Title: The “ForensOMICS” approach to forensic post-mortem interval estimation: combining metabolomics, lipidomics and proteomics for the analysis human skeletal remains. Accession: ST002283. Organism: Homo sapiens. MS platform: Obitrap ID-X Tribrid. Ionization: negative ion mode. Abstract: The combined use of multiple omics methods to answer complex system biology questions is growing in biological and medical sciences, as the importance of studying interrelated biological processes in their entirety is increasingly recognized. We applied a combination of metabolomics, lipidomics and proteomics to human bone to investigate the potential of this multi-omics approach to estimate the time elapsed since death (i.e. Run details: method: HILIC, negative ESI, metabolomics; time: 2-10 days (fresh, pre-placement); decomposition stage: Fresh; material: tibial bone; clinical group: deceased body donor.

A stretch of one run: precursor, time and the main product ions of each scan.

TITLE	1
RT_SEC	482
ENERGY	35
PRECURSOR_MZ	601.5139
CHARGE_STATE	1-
n	M/Z	Int.
1	476.2545	100
2	470.4382	90
3	153.9003	89
4	329.7527	85
5	75.0152	75

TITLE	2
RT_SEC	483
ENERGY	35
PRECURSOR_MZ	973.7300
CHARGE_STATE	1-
n	M/Z	Int.
1	795.5582	100
2	967.8635	32
3	317.9327	28
4	297.0498	28
5	805.0006	28
6	736.2273	28
7	944.5686	25
8	468.7763	25
9	425.8445	25
10	390.9948	24
11	473.4192	24
12	372.7440	23
13	270.2744	22
14	169.1575	20
15	132.1541	19
16	132.0628	18
17	104.9183	14
18	106.0124	14
19	101.9587	12

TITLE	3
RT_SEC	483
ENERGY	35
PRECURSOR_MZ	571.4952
n	M/Z	Int.
1	393.2291	100
2	539.7770	81
3	471.5060	68
4	329.7230	67
5	479.8604	66
6	101.0559	66
7	103.0969	64
8	172.1892	64
9	73.0967	63

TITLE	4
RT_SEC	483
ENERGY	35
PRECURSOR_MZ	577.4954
n	M/Z	Int.
1	304.9127	100
2	174.9552	67
3	146.9603	59
4	425.8469	37
5	399.4267	34
6	378.6997	33
7	104.8668	32
8	248.2531	31
9	297.3471	31
10	77.0246	31
11	94.9058	31
12	114.8710	31
13	91.0203	28

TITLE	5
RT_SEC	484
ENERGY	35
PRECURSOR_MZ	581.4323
n	M/Z	Int.
1	535.5197	100
2	297.2883	52
3	131.1709	47
4	256.1460	44
5	452.3717	42
6	78.9413	41
7	496.6880	40
8	462.0643	40
9	528.9268	39
10	145.9953	38

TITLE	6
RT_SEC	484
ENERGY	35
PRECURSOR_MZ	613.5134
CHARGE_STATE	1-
n	M/Z	Int.
1	485.2000	100
2	110.8780	98
3	151.1193	94
4	334.3501	92
5	346.1929	87
6	294.3608	84
7	266.2572	78
8	573.9309	77
9	78.0388	74
10	100.9366	73
11	79.0223	71

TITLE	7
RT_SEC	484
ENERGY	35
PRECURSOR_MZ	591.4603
n	M/Z	Int.
1	219.0191	100
2	483.2843	93
3	179.1366	92
4	268.7047	84
5	127.9297	83
6	194.0227	83
7	97.9674	83
8	129.0139	83
9	90.8945	76

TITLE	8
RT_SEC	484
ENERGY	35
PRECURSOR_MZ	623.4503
n	M/Z	Int.
1	531.4409	100
2	538.5179	78
3	84.0086	78
4	280.2631	33
5	207.1380	28
6	533.4551	28
7	93.9510	19
8	93.9432	18

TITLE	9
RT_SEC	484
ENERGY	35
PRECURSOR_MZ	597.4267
n	M/Z	Int.
1	551.5220	100
2	105.0424	25
3	299.3498	21
4	271.8225	20
5	110.8559	17

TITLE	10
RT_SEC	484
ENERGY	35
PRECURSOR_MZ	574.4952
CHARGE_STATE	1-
n	M/Z	Int.
1	416.9835	100
2	418.7120	97
3	525.6761	95
4	249.9377	90
5	76.0212	85

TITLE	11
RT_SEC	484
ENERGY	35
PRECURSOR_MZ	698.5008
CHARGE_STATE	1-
n	M/Z	Int.
1	158.9756	100
2	100.9336	99
3	115.9207	58

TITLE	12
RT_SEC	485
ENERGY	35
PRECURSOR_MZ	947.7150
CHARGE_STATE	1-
n	M/Z	Int.
1	644.2322	100
2	575.7653	99
3	726.6176	98
4	830.0217	97
5	270.8717	90
6	357.9274	89
7	208.8306	87
8	326.7923	85
9	147.8376	84
10	134.8248	74
11	140.1626	71
12	119.1156	66
13	104.9817	62
14	97.9364	42

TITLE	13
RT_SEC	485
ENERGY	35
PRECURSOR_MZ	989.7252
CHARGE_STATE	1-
n	M/Z	Int.
1	760.4188	100
2	750.5626	99
3	883.4617	96
4	747.3984	95
5	441.5319	91
6	820.0574	82
7	465.8409	82
8	233.7515	81
9	211.1769	68
10	104.9945	44

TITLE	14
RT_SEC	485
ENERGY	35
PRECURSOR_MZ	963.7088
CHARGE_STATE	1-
n	M/Z	Int.
1	334.2873	100
2	232.0767	93
3	599.7449	91
4	207.8168	83
5	286.2899	79
6	358.0571	79
7	195.9689	76
8	213.1281	68
9	161.8927	67
10	149.1842	65
11	146.1183	63
12	127.8900	56

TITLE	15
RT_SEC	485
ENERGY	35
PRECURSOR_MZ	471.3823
n	M/Z	Int.
1	471.3830	100
2	139.0062	33
3	213.8751	13
4	191.2344	12
5	120.0823	12
6	182.8571	12
7	223.9174	11

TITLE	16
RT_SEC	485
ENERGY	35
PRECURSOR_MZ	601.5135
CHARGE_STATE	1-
n	M/Z	Int.
1	173.4068	100
2	182.8640	9
3	93.9307	8
4	97.7314	7
5	111.9508	7
6	101.5723	6

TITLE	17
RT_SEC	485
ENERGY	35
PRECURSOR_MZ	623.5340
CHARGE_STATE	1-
n	M/Z	Int.
1	531.4399	100
2	84.0085	90
3	520.3754	60
4	538.5183	44
5	280.2625	33
6	438.4174	32
7	340.6895	30
8	128.0784	29
9	434.8667	29
10	290.3298	28
11	101.0532	27

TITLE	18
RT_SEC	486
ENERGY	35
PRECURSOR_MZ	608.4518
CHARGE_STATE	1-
n	M/Z	Int.
1	562.5186	100
2	224.0554	50
3	554.2480	49
4	210.1126	47
5	127.0393	46
6	114.9836	41

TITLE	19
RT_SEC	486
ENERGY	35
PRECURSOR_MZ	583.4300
n	M/Z	Int.
1	174.9552	100
2	242.9423	55
3	378.9170	20
4	310.9299	19
5	537.2069	14
6	315.0616	12
7	482.1271	10
8	405.1122	9
9	151.9454	9
10	246.2314	7
11	487.0423	7
12	121.1227	7
13	287.9230	7
14	104.9343	6
15	237.1665	6
16	254.1483	6

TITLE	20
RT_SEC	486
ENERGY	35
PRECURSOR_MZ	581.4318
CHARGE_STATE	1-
n	M/Z	Int.
1	535.5166	100
2	399.3777	66
3	261.3289	60
4	104.9886	59
5	219.2183	58
6	107.1277	52

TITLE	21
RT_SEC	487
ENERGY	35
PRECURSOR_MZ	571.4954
n	M/Z	Int.
1	393.2322	100
2	525.3266	97
3	425.9979	70
4	156.0310	68
5	315.2299	67
6	355.8057	64
7	100.9014	63
8	507.3210	62
9	334.1562	61
10	112.9205	53

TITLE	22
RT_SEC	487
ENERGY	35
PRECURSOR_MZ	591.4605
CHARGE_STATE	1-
n	M/Z	Int.
1	438.2365	100
2	220.2346	94
3	220.1077	92
4	299.2004	88
5	525.7468	87
6	234.1632	84
7	118.0708	79

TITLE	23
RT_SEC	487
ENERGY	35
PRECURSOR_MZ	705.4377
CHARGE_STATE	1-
n	M/Z	Int.
1	100.9337	100
2	158.9756	91
3	115.9209	68
4	272.9024	16
5	509.2579	16
6	136.0296	13
7	104.9748	13
8	336.8348	12

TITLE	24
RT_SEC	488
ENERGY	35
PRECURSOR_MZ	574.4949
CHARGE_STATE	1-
n	M/Z	Int.
1	255.2415	100
2	116.1430	95
3	436.6933	88
4	536.2031	86
5	260.9522	86
6	235.9315	80

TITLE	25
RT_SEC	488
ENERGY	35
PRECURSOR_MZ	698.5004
n	M/Z	Int.
1	100.9337	100
2	158.9758	91
3	115.9208	64
4	312.2094	31
5	596.0444	28
6	341.1203	27
7	446.2580	26
8	338.9470	26
9	287.1064	24
10	333.3557	24
11	211.9965	21

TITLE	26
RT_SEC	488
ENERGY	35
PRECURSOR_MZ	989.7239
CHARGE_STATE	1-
n	M/Z	Int.
1	836.5049	100
2	510.4974	93
3	435.0021	78
4	183.0184	65
5	104.8996	63
6	136.0567	58
7	112.9693	50

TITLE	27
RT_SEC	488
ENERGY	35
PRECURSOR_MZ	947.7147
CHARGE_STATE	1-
n	M/Z	Int.
1	617.5674	100
2	436.9388	88
3	381.0808	82
4	815.7010	79
5	404.1969	77
6	441.7036	77
7	148.9588	65
8	147.8893	64
9	131.9890	57
10	100.9093	56
11	142.9795	54
12	104.8682	53
13	104.0353	53
14	125.0442	53
15	115.9420	43

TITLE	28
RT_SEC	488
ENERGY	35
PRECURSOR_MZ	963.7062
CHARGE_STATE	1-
n	M/Z	Int.
1	289.7268	100
2	648.3363	95
3	183.8275	79
4	159.0778	74
5	104.8869	54

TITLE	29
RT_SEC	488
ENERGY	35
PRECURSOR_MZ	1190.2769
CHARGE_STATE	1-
n	M/Z	Int.
1	732.8334	100
2	178.9080	92
3	254.0225	91
4	383.8914	88
5	459.9543	85
6	726.2296	83
7	359.1541	77
8	250.0667	76
9	144.1134	66
10	126.8774	58

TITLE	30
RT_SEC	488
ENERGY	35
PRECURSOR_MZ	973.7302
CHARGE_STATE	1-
n	M/Z	Int.
1	255.7704	100
2	257.2094	96
3	456.3849	85
4	242.8120	84
5	136.0754	66
6	118.8901	58

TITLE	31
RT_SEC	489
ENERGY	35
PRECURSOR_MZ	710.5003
n	M/Z	Int.
1	158.9757	100
2	115.9209	79
3	100.9336	77
4	112.9856	35
5	612.2686	24
6	384.8773	23
7	554.6877	22
8	547.7833	22
9	104.9779	21
10	201.9942	20
11	154.1132	20
12	176.1134	20
13	257.0999	20
14	104.9741	18

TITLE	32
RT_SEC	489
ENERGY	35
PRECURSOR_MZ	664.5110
n	M/Z	Int.
1	112.9849	100
2	104.9003	31
3	444.1201	23
4	612.4270	23
5	157.1741	22
6	435.8054	22
7	85.9881	22
8	104.8965	22
9	248.3055	21
10	219.1086	20
11	353.2819	20
12	118.1041	20

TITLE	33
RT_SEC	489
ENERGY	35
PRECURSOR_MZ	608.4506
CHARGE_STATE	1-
n	M/Z	Int.
1	173.4083	100
2	104.4823	11
3	385.9626	11
4	237.9256	11
5	526.0706	10
6	94.6873	10
7	122.3049	10
8	349.6078	9
9	289.5850	9
10	97.6781	9
11	77.7260	9
12	76.1548	9

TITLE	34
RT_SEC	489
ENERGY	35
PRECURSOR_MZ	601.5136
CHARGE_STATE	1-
n	M/Z	Int.
1	448.4795	100
2	367.3434	92
3	599.9738	89
4	302.3657	85

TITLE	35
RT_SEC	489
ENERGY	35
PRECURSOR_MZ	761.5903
n	M/Z	Int.
1	281.2472	100
2	97.0653	80
3	497.3515	72
4	381.2563	67
5	638.5941	66
6	759.9742	66
7	204.9010	56
8	529.1695	54
9	573.5473	53
10	140.1663	49
11	119.0043	41
12	119.8620	33

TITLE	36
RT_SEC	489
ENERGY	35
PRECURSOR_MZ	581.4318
n	M/Z	Int.
1	104.9534	100
2	175.9384	86
3	404.9326	83
4	396.4688	76
5	372.7778	73
6	289.8600	72
7	313.2304	72
8	201.9062	71
9	522.6158	70
10	292.1710	69
11	239.0941	68
12	131.9297	67
13	129.0551	66
14	124.8794	65

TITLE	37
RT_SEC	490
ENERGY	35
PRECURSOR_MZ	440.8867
n	M/Z	Int.
1	304.9124	100
2	174.9552	99
3	146.9604	43
4	301.2188	9
5	205.2228	8
6	403.7780	7

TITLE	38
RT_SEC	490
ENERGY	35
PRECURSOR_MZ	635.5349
n	M/Z	Int.
1	84.0084	100
2	371.7148	86
3	89.0336	78
4	161.2116	76
5	156.9321	76
6	165.1600	74

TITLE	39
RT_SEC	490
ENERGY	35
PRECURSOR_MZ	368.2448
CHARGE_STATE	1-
n	M/Z	Int.
1	324.0920	100
2	296.0965	83
3	224.0762	82
4	199.0448	53
5	359.1907	37
6	171.9093	34
7	134.9585	32
8	231.0154	30

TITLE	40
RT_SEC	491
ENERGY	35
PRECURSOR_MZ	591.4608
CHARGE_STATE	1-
n	M/Z	Int.
1	211.7576	100
2	564.6678	99
3	571.9678	97
4	241.8342	91
5	346.0344	88
6	377.7039	87
7	355.9862	86

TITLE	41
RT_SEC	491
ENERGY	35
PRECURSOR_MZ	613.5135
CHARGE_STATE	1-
n	M/Z	Int.
1	493.0211	100
2	529.0114	90
3	104.9838	87
4	554.1608	83
5	596.1712	83
6	425.8517	81
7	602.9111	80
8	174.9738	74
9	315.0899	73
10	292.8640	71
11	233.1221	70

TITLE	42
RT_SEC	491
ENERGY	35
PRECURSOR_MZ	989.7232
n	M/Z	Int.
1	943.6875	100
2	943.7861	55
3	966.4450	40
4	346.3314	38
5	336.8807	38
6	226.8236	38
7	252.8159	37
8	190.0635	35
9	150.0097	33
10	104.9350	27

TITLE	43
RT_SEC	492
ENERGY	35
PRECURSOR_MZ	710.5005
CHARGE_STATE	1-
n	M/Z	Int.
1	158.9757	100
2	100.9337	93
3	115.9208	74
4	112.9855	18
5	529.5224	9
6	689.9346	9
7	198.1611	8
8	145.1023	8
9	440.2979	8
10	644.0600	8
11	456.0970	8
12	385.9023	7
13	639.7806	7

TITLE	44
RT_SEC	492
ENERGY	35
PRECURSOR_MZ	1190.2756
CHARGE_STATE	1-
n	M/Z	Int.
1	948.0336	100
2	1151.1050	100
3	542.8173	87
4	714.6639	87
5	711.5646	85
6	364.9167	81
7	181.1212	75
8	226.9448	75
9	156.1400	73
10	203.2480	67

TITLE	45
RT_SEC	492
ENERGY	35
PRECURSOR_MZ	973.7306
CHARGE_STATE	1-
n	M/Z	Int.
1	795.5597	100
2	782.8574	53
3	777.5543	51
4	902.5967	48
5	507.3918	46
6	408.6796	44
7	623.1357	42
8	485.9126	41
9	468.5147	41
10	290.2889	40
11	419.4314	38
12	163.8998	30
13	124.1361	28
14	111.0865	26
15	115.9555	26

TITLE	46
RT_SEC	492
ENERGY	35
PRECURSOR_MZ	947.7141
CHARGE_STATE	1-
n	M/Z	Int.
1	743.7691	100
2	211.1590	85
3	353.8567	83
4	525.6616	82
5	275.2813	81
6	318.8944	80
7	139.0535	69
8	118.0614	56
9	107.8977	48
10	97.0664	42

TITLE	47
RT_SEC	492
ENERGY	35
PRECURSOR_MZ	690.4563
n	M/Z	Int.
1	690.4569	100
2	558.4086	99
3	233.1533	24
4	658.4833	20
5	139.0062	12
6	261.1308	12
7	554.3373	10
8	644.3859	9
9	664.0065	7
10	351.2569	7
11	117.9014	7
12	569.5770	7
13	630.3975	6
14	462.3214	6
15	303.2279	6
16	197.0835	6
17	187.0467	6
18	260.0796	5

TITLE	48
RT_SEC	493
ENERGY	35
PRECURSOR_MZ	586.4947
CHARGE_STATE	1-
n	M/Z	Int.
1	586.4953	100
2	540.5250	81
3	480.2939	68
4	540.3543	63
5	375.2374	43
6	158.9131	39
7	475.4961	38
8	139.0066	38
9	88.9364	37
10	378.0900	35
11	323.3288	34
12	168.9715	33

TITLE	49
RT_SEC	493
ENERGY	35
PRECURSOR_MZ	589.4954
n	M/Z	Int.
1	112.9849	100
2	248.9590	26
3	104.9259	26
4	316.8869	22
5	248.8989	21
6	384.8751	21
7	180.9718	21
8	483.0404	20
9	147.1165	20
10	285.7180	20
11	388.9787	19
12	176.9701	19
13	189.8990	19
14	234.1735	18
15	396.3800	18

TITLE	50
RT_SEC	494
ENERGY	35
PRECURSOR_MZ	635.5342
n	M/Z	Int.
1	173.4067	100
2	131.5924	8
3	146.7690	8
4	214.3262	7
5	92.5668	7
6	124.8290	7
7	140.5410	7
8	83.9268	7
9	90.2798	7
10	84.1538	7
11	137.6196	7
12	108.3641	7
13	77.5060	7
14	78.4893	6

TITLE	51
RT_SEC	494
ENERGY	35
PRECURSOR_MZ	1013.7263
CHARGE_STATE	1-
n	M/Z	Int.
1	968.6995	100
2	426.1458	13
3	806.6489	13
4	913.7217	13
5	283.0726	12
6	589.5471	11
7	212.9680	10
8	224.1961	9
9	156.0264	9
10	173.8373	8

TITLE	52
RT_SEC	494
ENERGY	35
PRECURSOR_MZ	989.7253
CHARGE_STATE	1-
n	M/Z	Int.
1	346.1449	100
2	369.6869	96
3	253.2189	89
4	431.8870	85
5	376.7672	81
6	364.1778	79
7	296.3058	77
8	145.0161	68
9	120.1317	67
10	103.0048	59
11	104.9844	52

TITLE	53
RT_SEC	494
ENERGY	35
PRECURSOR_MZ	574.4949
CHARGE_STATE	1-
n	M/Z	Int.
1	285.9955	100
2	165.0508	88
3	447.9290	88
4	226.8918	79

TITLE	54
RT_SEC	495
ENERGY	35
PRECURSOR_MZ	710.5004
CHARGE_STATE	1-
n	M/Z	Int.
1	158.9757	100
2	100.9338	59
3	115.9206	22
4	664.6348	19
5	139.9516	17
6	216.8155	17

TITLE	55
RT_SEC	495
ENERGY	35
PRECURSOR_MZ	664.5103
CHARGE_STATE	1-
n	M/Z	Int.
1	112.9851	100
2	493.3175	48
3	285.0670	41
4	100.0996	39
5	585.0539	35
6	460.7712	34

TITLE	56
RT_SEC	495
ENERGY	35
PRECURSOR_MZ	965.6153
n	M/Z	Int.
1	769.6185	100
2	112.9850	99
3	699.5135	28
4	599.8839	27
5	675.3336	23
6	624.7160	23
7	173.8592	21
8	154.9258	21
9	134.0178	19
10	98.9402	14

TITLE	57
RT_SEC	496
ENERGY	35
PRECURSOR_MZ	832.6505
n	M/Z	Int.
1	772.6313	100
2	786.4447	72
3	772.5745	57
4	281.2470	42
5	255.2310	32
6	654.3491	30
7	283.2621	29
8	112.9849	25
9	309.2784	18
10	168.0422	17
11	341.6895	14
12	354.0228	13
13	268.2040	13
14	154.8179	12
15	402.7732	12
16	452.2202	11
17	149.9299	10
18	105.0350	9
19	119.9797	8
20	105.0390	8
21	101.8605	8
22	129.1132	7

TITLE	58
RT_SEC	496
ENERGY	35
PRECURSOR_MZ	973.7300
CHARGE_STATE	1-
n	M/Z	Int.
1	795.5586	100
2	777.5430	46
3	586.0661	42
4	794.5652	40
5	939.1922	39
6	776.5453	36
7	325.7438	35
8	364.3531	33
9	281.2485	31
10	579.9424	31
11	329.8144	30
12	385.3340	30
13	293.9427	30
14	399.6754	28
15	510.7552	28
16	451.3082	28
17	118.0015	19

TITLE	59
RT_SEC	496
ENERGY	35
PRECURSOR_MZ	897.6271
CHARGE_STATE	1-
n	M/Z	Int.
1	112.9849	100
2	769.6198	96
3	761.4169	16
4	826.3774	13
5	671.4219	11
6	266.2829	10
7	686.4568	10
8	801.4314	10
9	232.8548	9
10	125.1021	7

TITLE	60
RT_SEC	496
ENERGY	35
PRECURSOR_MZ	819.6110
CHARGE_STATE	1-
n	M/Z	Int.
1	769.6194	100
2	738.8956	8
3	522.1394	8
4	570.8005	7
5	168.0418	6
6	105.0245	6
7	278.0756	6
8	170.9475	6
9	221.9122	6
10	161.9666	5
11	134.8658	5
12	148.0991	5

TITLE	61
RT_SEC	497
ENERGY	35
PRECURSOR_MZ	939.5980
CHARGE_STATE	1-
n	M/Z	Int.
1	112.9849	100
2	743.6057	64
3	761.4155	36
4	386.2507	26
5	180.9723	23
6	239.7451	20
7	162.0267	18
8	112.9886	16
9	102.8690	13

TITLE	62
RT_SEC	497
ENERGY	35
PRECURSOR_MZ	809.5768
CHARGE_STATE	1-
n	M/Z	Int.
1	763.6077	100
2	125.0964	60
3	281.2465	27
4	499.3624	26
5	525.3798	24
6	255.2323	18
7	763.4257	16
8	655.2048	15
9	663.3861	15
10	287.0401	14
11	604.3279	13
12	335.2496	13
13	261.1326	13
14	426.3406	12
15	266.7422	12
16	278.2228	11
17	133.8340	9
18	101.8620	8
19	117.1362	8
20	99.0454	7
21	101.9933	7
22	91.9463	5

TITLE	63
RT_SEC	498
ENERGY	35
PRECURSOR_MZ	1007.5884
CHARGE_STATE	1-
n	M/Z	Int.
1	112.9849	100
2	510.2828	33
3	853.6671	33
4	182.2273	31
5	342.7068	31
6	366.1783	27
7	346.1334	26
8	172.9853	23
9	147.8681	21
10	152.8792	21
11	135.0243	21
12	99.8585	14
